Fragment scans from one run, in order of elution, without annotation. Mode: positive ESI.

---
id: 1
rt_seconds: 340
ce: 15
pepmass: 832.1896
peak_list:
  355.048: 100
  281.035: 64
  221.072: 54
  356.050: 44
  832.186: 21
  832.201: 19
  266.985: 18
  147.056: 15
  340.999: 14
  282.035: 12
  357.042: 12
  340.991: 11
  207.017: 8
  400.962: 8
  267.982: 8
  429.060: 8
  494.839: 7
  326.939: 7
  326.949: 7
  283.030: 7
  415.006: 7
  357.051: 6
  430.060: 5
  302.159: 5
  222.069: 5
  266.978: 5
  341.993: 4
  248.972: 4

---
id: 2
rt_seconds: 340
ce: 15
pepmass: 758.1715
peak_list:
  281.033: 100
  340.997: 60
  221.071: 32
  147.057: 29
  429.064: 24
  207.020: 22
  355.047: 20
  282.035: 18
  503.079: 16
  326.945: 13
  283.032: 13
  504.076: 12
  342.999: 12
  341.996: 11
  327.941: 10
  266.981: 10
  758.180: 9
  149.054: 8
  356.048: 8
  430.066: 7
  400.964: 7
  431.057: 7
  415.018: 7
  508.736: 6
  222.070: 6
  415.006: 5
  505.072: 5
  758.163: 5

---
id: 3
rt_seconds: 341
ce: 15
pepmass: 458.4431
peak_list:
  458.445: 100
  366.388: 48
  212.223: 14
  367.386: 13
  212.228: 11
  68.020: 6
  216.963: 6
  367.394: 6
  358.894: 5
  236.151: 5
  289.154: 5
  443.132: 4
  217.071: 4
  315.221: 4
  307.857: 4
  238.123: 3
  165.081: 3
  250.131: 3
  420.682: 3
  107.882: 3
  182.178: 3
  368.400: 3
  422.727: 3
  175.880: 2
  198.176: 2
  258.713: 2
  276.289: 2
  181.124: 2

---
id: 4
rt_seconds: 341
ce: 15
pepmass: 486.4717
peak_list:
  486.472: 100
  394.417: 56
  240.254: 13
  212.228: 12
  243.080: 10
  403.149: 10
  479.251: 10
  240.259: 10
  395.424: 9
  479.806: 9
  200.070: 8
  342.396: 8
  161.072: 8
  468.996: 8
  198.211: 7
  348.069: 7
  165.103: 7
  324.276: 7
  303.212: 6
  353.803: 6
  226.242: 6
  239.100: 5
  402.841: 5
  410.221: 5
  371.129: 4
  289.109: 4
  387.928: 4
  214.170: 4

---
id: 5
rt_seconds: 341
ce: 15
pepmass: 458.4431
peak_list:
  458.443: 100
  366.387: 36
  212.224: 22
  198.211: 4
  213.228: 4
  422.307: 3
  400.108: 3
  89.055: 3
  450.181: 3
  121.059: 3
  174.979: 2
  207.022: 2
  353.321: 2
  213.217: 2
  267.788: 2
  440.903: 2
  340.988: 2
  367.160: 2
  333.131: 2
  327.863: 2
  227.088: 2
  248.080: 2
  300.914: 2
  368.388: 2
  367.386: 2
  135.078: 2
  285.737: 2
  367.394: 1

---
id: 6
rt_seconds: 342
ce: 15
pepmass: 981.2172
peak_list:
  281.034: 100
  340.998: 88
  221.071: 64
  355.047: 56
  429.058: 50
  981.218: 49
  503.077: 28
  207.018: 26
  356.050: 25
  282.034: 25
  341.993: 24
  283.031: 19
  327.947: 16
  357.048: 14
  415.011: 13
  431.052: 13
  293.280: 12
  222.171: 12
  326.947: 12
  343.313: 11
  342.994: 11
  147.057: 10
  913.973: 10
  209.022: 10
  430.065: 10
  558.740: 9
  281.749: 9
  416.005: 9

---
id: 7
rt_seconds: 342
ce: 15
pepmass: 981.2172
peak_list:
  281.034: 100
  340.998: 68
  355.048: 58
  429.063: 58
  221.071: 45
  981.212: 43
  207.019: 39
  356.051: 28
  503.072: 26
  266.983: 23
  282.031: 22
  357.044: 17
  222.073: 16
  415.013: 16
  147.055: 16
  505.078: 16
  430.068: 15
  430.055: 14
  342.987: 13
  283.035: 13
  325.968: 13
  73.041: 11
  431.056: 10
  342.002: 10
  504.073: 9
  430.807: 9
  295.086: 8
  400.957: 8

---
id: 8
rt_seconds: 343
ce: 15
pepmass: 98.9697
peak_list:
  52.066: 100
  56.953: 87
  88.938: 70
  68.026: 32

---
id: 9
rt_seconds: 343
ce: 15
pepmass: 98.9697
peak_list:
  56.600: 100
  92.049: 100
  55.638: 89
  87.846: 42

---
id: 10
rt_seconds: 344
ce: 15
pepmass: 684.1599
peak_list:
  340.998: 100
  355.049: 70
  429.062: 44
  221.071: 40
  281.033: 40
  207.019: 39
  341.994: 31
  400.962: 29
  356.048: 23
  684.165: 21
  660.889: 19
  465.292: 19
  147.059: 19
  430.067: 17
  377.324: 17
  266.982: 16
  430.058: 16
  592.426: 16
  342.997: 15
  119.840: 13
  358.046: 13
  161.087: 13
  584.969: 13
  67.980: 13
  671.922: 12
  221.855: 12
  356.065: 11
  432.068: 11

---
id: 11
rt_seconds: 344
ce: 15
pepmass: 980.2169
peak_list:
  281.035: 100
  355.050: 67
  221.071: 62
  429.062: 61
  980.216: 51
  340.995: 49
  207.021: 38
  430.059: 31
  342.993: 23
  222.073: 19
  503.073: 18
  282.035: 18
  147.057: 16
  503.082: 16
  342.001: 15
  341.995: 15
  400.960: 14
  431.063: 12
  267.983: 12
  885.533: 11
  266.983: 10
  229.237: 10
  504.077: 10
  415.008: 9
  356.045: 9
  968.167: 9
  601.941: 9
  295.082: 9

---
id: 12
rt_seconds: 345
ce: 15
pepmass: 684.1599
peak_list:
  340.997: 100
  207.021: 85
  429.058: 58
  341.996: 55
  281.031: 50
  221.071: 45
  266.982: 36
  356.050: 30
  400.962: 25
  684.161: 25
  430.063: 24
  402.962: 22
  267.982: 18
  559.906: 18
  73.043: 18
  552.908: 17
  222.071: 17
  355.051: 15
  324.973: 15
  431.054: 14
  430.054: 13
  281.039: 13
  506.312: 13
  147.053: 12
  221.064: 12
  205.041: 11
  413.223: 11
  268.974: 10

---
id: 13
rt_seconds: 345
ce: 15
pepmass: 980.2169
peak_list:
  281.034: 100
  340.994: 86
  355.049: 67
  221.069: 61
  980.219: 47
  207.021: 27
  341.998: 25
  429.064: 23
  430.062: 23
  504.075: 19
  356.046: 16
  222.072: 16
  415.008: 16
  503.077: 12
  326.944: 11
  431.057: 11
  283.028: 11
  266.983: 10
  505.076: 10
  148.057: 9
  147.058: 8
  429.055: 8
  282.039: 8
  400.958: 7
  299.048: 7
  223.051: 7
  282.033: 6
  886.140: 6

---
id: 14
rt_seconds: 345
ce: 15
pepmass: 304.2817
peak_list:
  304.281: 100
  212.224: 63
  91.049: 29
  213.226: 9
  163.009: 3
  139.088: 3
  68.044: 3
  66.026: 2
  65.034: 2
  177.027: 2
  111.013: 2
  255.094: 2
  134.093: 2
  301.021: 2
  141.131: 2
  164.136: 2
  290.835: 2
  234.094: 2
  56.969: 1
  215.100: 1
  192.956: 1
  200.036: 1
  275.900: 1
  50.026: 1
  296.141: 1

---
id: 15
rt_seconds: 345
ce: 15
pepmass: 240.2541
peak_list:
  224.095: 100
  163.065: 73
  149.098: 62
  109.842: 40
  81.064: 36
  209.081: 36
  165.081: 33
  226.094: 33
  95.057: 28
  184.025: 24
  222.158: 23
  98.971: 19
  181.078: 19

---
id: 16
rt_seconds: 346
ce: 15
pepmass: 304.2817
peak_list:
  304.282: 100
  212.225: 62
  91.049: 51
  213.228: 26
  58.063: 3
  92.056: 3
  198.903: 3
  263.089: 3
  266.986: 3
  175.202: 3
  190.083: 3
  161.086: 3
  96.038: 2
  139.068: 2
  174.045: 2
  206.100: 2
  262.085: 2
  145.054: 2
  81.065: 2
  242.218: 2
  252.930: 2
  72.038: 2
  164.868: 2
  259.168: 2
  263.174: 2
  215.027: 2
  244.082: 2
  248.006: 1

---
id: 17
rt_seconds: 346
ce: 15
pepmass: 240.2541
peak_list:
  240.255: 100
  126.919: 10
  189.080: 10
  224.099: 8
  206.034: 8
  68.046: 7
  91.049: 6
  162.070: 6
  79.017: 5
  139.041: 5
  194.101: 5
  67.051: 5
  112.944: 4
  213.805: 4
  224.103: 3
  145.968: 3
  226.112: 3

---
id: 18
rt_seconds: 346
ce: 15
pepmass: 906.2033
peak_list:
  340.997: 100
  355.048: 94
  429.064: 66
  221.071: 61
  906.202: 54
  266.983: 41
  281.037: 34
  341.997: 32
  147.057: 30
  430.065: 27
  281.031: 24
  207.017: 22
  401.964: 19
  356.047: 19
  73.042: 17
  282.035: 16
  356.054: 15
  400.959: 15
  431.067: 12
  222.068: 12
  342.996: 12
  608.139: 10
  462.473: 10
  333.112: 10
  565.608: 9
  208.020: 9
  520.510: 9
  326.945: 8

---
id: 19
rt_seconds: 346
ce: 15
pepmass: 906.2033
peak_list:
  340.996: 100
  355.049: 91
  906.200: 87
  281.033: 78
  221.070: 72
  429.062: 63
  147.057: 48
  356.047: 35
  431.062: 29
  207.018: 28
  341.998: 27
  355.041: 25
  400.960: 23
  342.989: 21
  430.056: 21
  267.981: 20
  415.012: 18
  222.075: 16
  295.085: 14
  430.072: 13
  73.043: 13
  326.946: 12
  837.964: 11
  283.031: 10
  266.988: 9
  369.100: 9
  282.037: 9
  422.762: 9

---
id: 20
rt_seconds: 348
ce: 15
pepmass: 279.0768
peak_list:
  201.035: 100
  279.077: 43
  77.035: 9
  220.119: 9
  202.036: 9
  224.186: 9
  137.143: 8
  94.997: 7
  121.069: 7
  133.089: 6
  161.049: 6
  194.131: 5
  198.093: 5
  201.237: 5
  246.150: 5
  233.110: 4
  233.044: 4
  100.071: 4
  159.002: 4
  222.184: 3
  130.067: 3
  153.062: 3
  204.136: 3
  223.064: 3
  78.906: 3
  99.073: 3
  184.045: 3
  171.021: 3

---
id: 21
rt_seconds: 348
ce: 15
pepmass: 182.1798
peak_list:
  137.103: 100
  139.856: 83
  182.178: 71
  132.864: 55
  101.053: 52
  165.090: 48
  65.033: 44
  121.069: 39
  97.070: 35
  96.065: 33
  168.037: 31
  154.075: 31
  98.972: 29
  165.025: 29
  168.042: 25
  94.059: 24
  110.063: 20
  126.084: 20

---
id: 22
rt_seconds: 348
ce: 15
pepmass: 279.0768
peak_list:
  201.035: 100
  279.073: 49
  202.036: 26
  173.041: 25
  210.118: 23
  205.247: 14
  235.897: 10
  187.991: 9
  139.074: 9
  148.102: 9
  149.066: 8
  177.082: 7
  183.018: 7
  236.128: 6
  198.097: 6
  187.079: 5
  220.156: 5
  128.054: 5
  146.064: 5
  220.042: 5
  252.104: 5
  152.049: 4
  264.196: 4
  105.062: 4
  109.144: 4
  145.012: 4
  266.984: 4
  108.004: 4

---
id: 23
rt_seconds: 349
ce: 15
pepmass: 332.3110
peak_list:
  332.311: 100
  240.255: 57
  91.049: 17
  241.257: 11

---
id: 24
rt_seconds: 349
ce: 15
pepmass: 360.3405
peak_list:
  360.341: 100
  268.283: 44
  91.049: 21
  269.284: 3
  181.077: 3
  321.032: 2
  107.078: 2
  150.084: 1
  79.050: 1
  269.292: 1
  189.067: 1
  217.998: 1
  258.098: 1
  266.264: 1
  166.093: 1
  285.078: 1
  274.102: 1
  170.087: 1

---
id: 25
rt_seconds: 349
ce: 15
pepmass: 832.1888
peak_list:
  355.048: 100
  281.032: 72
  221.070: 62
  340.999: 29
  266.980: 27
  832.186: 24
  357.044: 20
  415.012: 19
  282.034: 15
  283.031: 14
  356.044: 14
  417.011: 13
  400.970: 12
  207.019: 12
  721.874: 12
  147.057: 11
  341.996: 10
  267.985: 9
  356.055: 8
  400.957: 8
  326.945: 7
  357.053: 7
  429.057: 7
  148.060: 6
  73.043: 5
  149.038: 4
  223.064: 4
  265.006: 4

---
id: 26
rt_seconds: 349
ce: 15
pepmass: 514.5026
peak_list:
  514.503: 100
  422.447: 42
  240.255: 17
  241.256: 13
  423.447: 12
  395.170: 4
  478.712: 4
  424.447: 3
  226.242: 3
  268.285: 3
  418.156: 3
  446.191: 3
  475.451: 3
  247.025: 3
  423.435: 3
  370.414: 2
  373.223: 2
  424.474: 2
  58.062: 2
  511.680: 2
  404.754: 2
  255.075: 2
  335.767: 2
  199.113: 2
  221.272: 2
  400.208: 2
  164.082: 2
  282.069: 2

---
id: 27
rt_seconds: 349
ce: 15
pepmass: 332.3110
peak_list:
  332.312: 100
  240.255: 54
  91.049: 19
  241.258: 8
  242.260: 1

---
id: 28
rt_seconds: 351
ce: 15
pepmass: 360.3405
peak_list:
  360.340: 100
  268.283: 45
  91.049: 17
  269.288: 11
  92.052: 1
  276.149: 1
  66.038: 1

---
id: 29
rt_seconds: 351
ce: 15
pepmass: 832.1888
peak_list:
  355.048: 100
  832.185: 64
  281.032: 63
  356.050: 49
  221.070: 35
  281.037: 32
  357.045: 29
  266.982: 23
  341.000: 20
  147.057: 20
  207.021: 17
  340.993: 16
  282.037: 13
  283.033: 13
  503.072: 12
  296.086: 11
  266.988: 11
  73.042: 11
  415.004: 10
  429.065: 10
  415.016: 9
  326.948: 8
  400.956: 8
  357.056: 8
  282.029: 7
  149.035: 7
  429.057: 6
  344.001: 6

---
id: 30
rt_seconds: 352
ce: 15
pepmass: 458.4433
peak_list:
  458.444: 100
  366.388: 85
  367.391: 25
  212.228: 23
  212.223: 13
  74.971: 9
  294.184: 8
  316.256: 7
  230.095: 7
  363.260: 6
  353.245: 6
  331.125: 5
  203.099: 5
  58.061: 5
  161.088: 5
  185.126: 5
  133.076: 4
  260.972: 4
  121.092: 4
  278.003: 4
  151.064: 4
  355.101: 4
  290.716: 4
  75.103: 3
  398.319: 3
  412.861: 3
  433.282: 3
  260.729: 3

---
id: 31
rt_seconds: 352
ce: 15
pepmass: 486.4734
peak_list:
  486.476: 100
  394.419: 67
  212.225: 28
  240.254: 23
  395.420: 22
  259.797: 15
  226.077: 10
  480.984: 10
  187.127: 9
  340.086: 9
  147.060: 9
  276.185: 9
  470.155: 8
  291.268: 8
  247.037: 8
  91.050: 7
  112.064: 7
  217.163: 7
  329.026: 7
  203.095: 6
  58.064: 6
  452.237: 6
  322.653: 5
  254.099: 5
  356.368: 5
  388.139: 5
  397.238: 5
  417.147: 5

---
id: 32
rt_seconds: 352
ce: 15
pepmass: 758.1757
peak_list:
  281.034: 100
  282.037: 37
  341.002: 21
  429.062: 18
  758.175: 13
  503.073: 13
  415.010: 12
  221.071: 11
  341.992: 11
  326.948: 11
  340.994: 11
  416.013: 10
  355.048: 9
  504.075: 8
  207.016: 7
  283.028: 7
  431.052: 6
  149.037: 6
  742.133: 6
  283.038: 5
  335.005: 5
  149.050: 5
  315.966: 5
  224.069: 5
  73.042: 5
  327.947: 5
  147.058: 4
  266.981: 4

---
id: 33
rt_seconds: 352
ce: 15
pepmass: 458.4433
peak_list:
  458.444: 100
  366.387: 36
  212.225: 19
  367.382: 16
  367.392: 10
  163.073: 5
  213.224: 5
  276.107: 5
  184.195: 4
  91.048: 4
  243.125: 3
  249.018: 3
  255.121: 3
  441.480: 3
  198.209: 3
  210.109: 3
  216.092: 3
  423.282: 3
  260.943: 3
  246.063: 3
  291.005: 2
  305.275: 2
  145.092: 2
  94.128: 2
  307.133: 2
  368.396: 2
  96.038: 2
  138.117: 2

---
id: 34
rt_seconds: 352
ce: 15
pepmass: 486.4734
peak_list:
  486.473: 100
  394.416: 41
  395.421: 21
  212.227: 13
  240.252: 12
  359.183: 9
  471.156: 9
  215.219: 7
  286.092: 6
  418.098: 6
  243.092: 5
  280.046: 4
  136.070: 4
  330.291: 4
  245.045: 4
  147.058: 3
  288.150: 3
  297.187: 3
  318.294: 3
  396.432: 3
  163.064: 3
  302.869: 3
  366.128: 3
  188.022: 2
  226.243: 2
  375.858: 2
  173.086: 2
  395.880: 2

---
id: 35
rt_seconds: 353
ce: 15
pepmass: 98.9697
peak_list:
  78.887: 100
  86.875: 66
  81.042: 64
  86.042: 64
  69.063: 55

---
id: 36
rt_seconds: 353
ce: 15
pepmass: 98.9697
peak_list:
  59.042: 100

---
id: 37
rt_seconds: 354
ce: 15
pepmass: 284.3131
peak_list:
  284.315: 100
  247.179: 75
  244.143: 24
  155.917: 24
  125.027: 23
  81.117: 20
  168.078: 16
  68.987: 15
  135.072: 14
  131.051: 13
  202.828: 12
  235.160: 11
  54.069: 10
  190.076: 10
  241.050: 10
  244.858: 10
  105.067: 9
  77.935: 8
  179.057: 8
  241.878: 8
  253.103: 8
  200.114: 8
  222.924: 8
  149.088: 7
  225.879: 7
  55.012: 7
  132.004: 7
  196.075: 7

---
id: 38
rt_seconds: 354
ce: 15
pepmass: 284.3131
peak_list:
  284.312: 100
  77.033: 52
  232.105: 34
  97.031: 31
  153.961: 30
  204.975: 30
  269.252: 28
  211.083: 25
  276.879: 24
  249.086: 23
  120.144: 18
  145.093: 16
  164.037: 15
  267.115: 15
  221.071: 15
  98.065: 15
  225.105: 13
  252.953: 12
  132.093: 12
  163.110: 12
  253.952: 11
  211.964: 11
  167.061: 10
  91.049: 10
  202.940: 10
  119.040: 9
  183.090: 9
  241.088: 9

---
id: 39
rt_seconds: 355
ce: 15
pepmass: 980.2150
peak_list:
  281.034: 100
  355.048: 82
  340.997: 78
  495.653: 47
  980.216: 42
  207.020: 36
  221.071: 34
  341.996: 28
  73.043: 26
  429.064: 23
  356.052: 21
  430.062: 20
  208.016: 19
  504.076: 18
  429.055: 14
  266.983: 13
  147.062: 13
  357.047: 13
  789.109: 11
  503.071: 11
  416.012: 11
  328.942: 10
  503.082: 10
  835.183: 9
  919.702: 9
  453.941: 8
  222.072: 8
  295.086: 8

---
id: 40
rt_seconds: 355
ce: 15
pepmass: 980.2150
peak_list:
  281.033: 100
  355.048: 60
  340.994: 48
  221.072: 39
  429.066: 31
  282.037: 30
  430.063: 29
  357.047: 27
  341.003: 26
  980.222: 23
  429.058: 22
  980.203: 22
  504.081: 21
  342.997: 20
  503.075: 15
  207.016: 14
  356.048: 14
  149.038: 12
  207.023: 12
  341.996: 12
  258.771: 11
  147.057: 10
  326.948: 10
  267.985: 9
  431.060: 8
  444.230: 8
  560.952: 8
  416.014: 7

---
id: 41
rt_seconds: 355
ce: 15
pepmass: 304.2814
peak_list:
  304.281: 100
  212.225: 59
  91.049: 30
  213.228: 16
  217.080: 5
  92.053: 3
  276.075: 3
  250.956: 2
  216.068: 2
  156.968: 2
  299.300: 2
  214.094: 2
  136.069: 2
  124.066: 2
  95.066: 2
  249.991: 2
  277.931: 2
  259.066: 2
  290.212: 2
  197.917: 1
  201.259: 1
  267.015: 1
  58.991: 1
  125.088: 1
  256.179: 1
  59.090: 1
  214.231: 1
  125.992: 1

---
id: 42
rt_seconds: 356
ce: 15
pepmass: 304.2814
peak_list:
  304.281: 100
  212.225: 61
  91.049: 33
  213.226: 8
  58.063: 4
  289.785: 3
  178.951: 2
  192.059: 2
  136.106: 2
  160.106: 2
  65.035: 2
  260.047: 2
  212.796: 2
  274.298: 2
  159.071: 2
  195.093: 2
  240.931: 1
  119.011: 1
  188.095: 1
  245.820: 1
  96.041: 1
  221.159: 1
  186.103: 1
  203.068: 1
  248.972: 1
  171.058: 1
  214.057: 1
  266.988: 1

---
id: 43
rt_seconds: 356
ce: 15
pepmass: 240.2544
peak_list:
  240.253: 100
  165.024: 54
  235.909: 31
  156.971: 28
  208.068: 27
  219.056: 27
  110.053: 26
  125.833: 23
  205.902: 21
  178.926: 19
  51.914: 19
  140.041: 18
  98.091: 18
  227.061: 16
  88.005: 16
  183.947: 15
  208.040: 15
  134.948: 15
  166.936: 14
  187.117: 14
  98.970: 13
  86.877: 13
  124.087: 11
  66.975: 11
  121.057: 11
  170.060: 11
  175.051: 11
  189.151: 11

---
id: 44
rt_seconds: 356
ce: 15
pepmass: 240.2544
peak_list:
  240.253: 100
  146.063: 29
  98.972: 24
  160.064: 23
  140.956: 21
  211.076: 20
  199.087: 18
  106.060: 17
  198.971: 17
  160.060: 16
  191.063: 16
  172.104: 16
  124.016: 15
  185.093: 14
  55.016: 14
  129.060: 14
  138.057: 14
  180.090: 13
  131.066: 12
  146.070: 12
  98.968: 11
  163.062: 11
  214.095: 11
  225.092: 11
  189.105: 11
  135.072: 11
  176.973: 10
  184.141: 10

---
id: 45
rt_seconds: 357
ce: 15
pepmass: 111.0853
peak_list:
  80.044: 100
  70.064: 84
  106.003: 78
  93.103: 68
  61.959: 40
  99.039: 32
  65.034: 30
  86.948: 30

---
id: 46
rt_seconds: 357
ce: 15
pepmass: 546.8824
peak_list:
  494.557: 100
  325.268: 90
  288.892: 85
  532.255: 75
  517.162: 68
  529.852: 67
  354.676: 65
  303.139: 62
  417.403: 59
  463.836: 59
  531.856: 58
  56.964: 58
  533.852: 55
  298.334: 52
  114.939: 48
  529.654: 45
  67.916: 45
  343.913: 43
  350.796: 43
  340.423: 42
  357.087: 42
  529.351: 42
  267.117: 41
  460.848: 41
  488.831: 41
  284.899: 39
  305.840: 36
  486.348: 36

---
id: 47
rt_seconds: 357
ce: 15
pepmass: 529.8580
peak_list:
  478.366: 100
  337.189: 62
  390.852: 56
  320.321: 42
  442.083: 35
  362.059: 33
  450.468: 33
  343.183: 31
  354.662: 31
  196.065: 30
  386.195: 29
  305.129: 28
  438.447: 27
  344.228: 26
  497.142: 25
  122.054: 25
  439.156: 24
  488.346: 23
  91.049: 22
  163.064: 22
  438.379: 22
  255.065: 21
  313.056: 21
  229.058: 20
  503.724: 20
  149.101: 19
  154.114: 19
  341.008: 19

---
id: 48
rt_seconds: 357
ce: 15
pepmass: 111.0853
peak_list:
  54.074: 100

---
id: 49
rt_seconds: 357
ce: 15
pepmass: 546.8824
peak_list:
  79.050: 100
  238.093: 98
  188.107: 87
  313.904: 81
  533.854: 80
  280.098: 67
  529.840: 64
  291.115: 62
  180.100: 60
  354.919: 60
  409.836: 60
  427.139: 60
  396.267: 58
  474.839: 58
  531.490: 58
  313.893: 56
  379.242: 53
  247.189: 51
  415.139: 51
  216.076: 49
  514.432: 47
  277.103: 44
  516.154: 44
  530.305: 44
  298.334: 44
  219.163: 42
  497.171: 42
  531.847: 42

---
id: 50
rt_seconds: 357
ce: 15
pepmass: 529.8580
peak_list:
  401.264: 100
  503.529: 53
  154.076: 48
  307.043: 41
  230.904: 33
  360.137: 30
  132.072: 28
  313.219: 27
  379.080: 27
  473.850: 22
  67.049: 21
  229.105: 20
  454.219: 20
  194.903: 18
  368.833: 18
  383.978: 18
  428.111: 17
  500.200: 17
  375.852: 16
  408.079: 16
  116.050: 15
  367.083: 15

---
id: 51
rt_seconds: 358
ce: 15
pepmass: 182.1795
peak_list:
  182.178: 100
  53.910: 41
  110.063: 33
  137.101: 27
  85.047: 26
  98.032: 26
  72.045: 22
  138.058: 21
  135.073: 20
  129.034: 18
  164.083: 18
  68.984: 18
  79.922: 15
  133.097: 15
  131.885: 13
  96.075: 12
  140.991: 11
  165.092: 11
  167.051: 11
  122.037: 10
  58.944: 10
  97.042: 10
  124.105: 10
  150.029: 10
  124.077: 9
  77.951: 9
  130.920: 8
  141.815: 8

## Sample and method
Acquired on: Waters SYNAPT G2-S
